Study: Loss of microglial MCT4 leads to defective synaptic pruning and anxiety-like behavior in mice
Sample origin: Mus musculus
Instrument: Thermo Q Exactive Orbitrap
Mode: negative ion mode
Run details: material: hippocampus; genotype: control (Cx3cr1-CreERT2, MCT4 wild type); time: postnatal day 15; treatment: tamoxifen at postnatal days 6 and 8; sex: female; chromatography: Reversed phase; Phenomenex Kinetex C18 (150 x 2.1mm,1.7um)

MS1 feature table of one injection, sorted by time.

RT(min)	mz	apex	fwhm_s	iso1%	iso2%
1.99	580.325	3.0e3	4	-	-
2.00	405.268	4.8e4	2	-	-
2.00	355.107	5.8e3	10	-	-
2.00	880.509	5.8e3	9	-	-
2.00	209.118	4.4e3	5	-	-
2.01	480.310	5.3e3	8	-	-
2.01	837.542	3.6e3	4	-	-
2.02	810.529	1.2e4	10	-	-
2.03	223.028	8.1e4	2	-	-
2.03	801.941	3.4e3	3	-	-
2.04	835.532	3.2e4	11	-	-
2.04	788.522	3.0e4	16	-	-
2.04	882.529	2.0e4	11	-	-
2.04	878.498	1.9e4	9	49	-
2.04	227.165	9.0e3	8	-	-
2.04	285.207	9.0e3	6	-	-
2.04	419.283	7.8e3	18	-	-
2.04	417.267	6.7e3	18	-	-
2.04	427.182	6.7e3	23	-	-
2.04	435.278	5.8e3	16	-	-
2.04	243.196	5.8e3	3	-	-
2.04	311.223	5.5e3	7	-	-
2.04	843.550	5.4e3	8	-	-
2.04	884.538	5.1e3	9	-	-
2.04	877.579	3.8e3	4	-	-
2.04	93.511	2.6e3	4	-	-
2.04	800.932	2.3e3	3	-	-
2.05	580.361	9.1e3	4	-	-
2.05	749.532	6.3e3	20	-	-
2.05	169.122	5.4e3	4	-	-
2.05	751.547	3.8e3	4	-	-
2.05	84.725	3.4e3	7	-	-
2.05	531.247	3.1e3	5	-	-
2.05	393.312	2.1e3	4	-	-
2.07	191.107	9.6e3	3	-	-
2.07	241.181	5.8e3	7	-	-
2.08	762.507	8.3e4	19	45	-
2.08	789.525	1.3e4	19	-	-
2.08	855.502	1.1e4	3	-	-
2.08	420.152	1.0e4	5	-	-
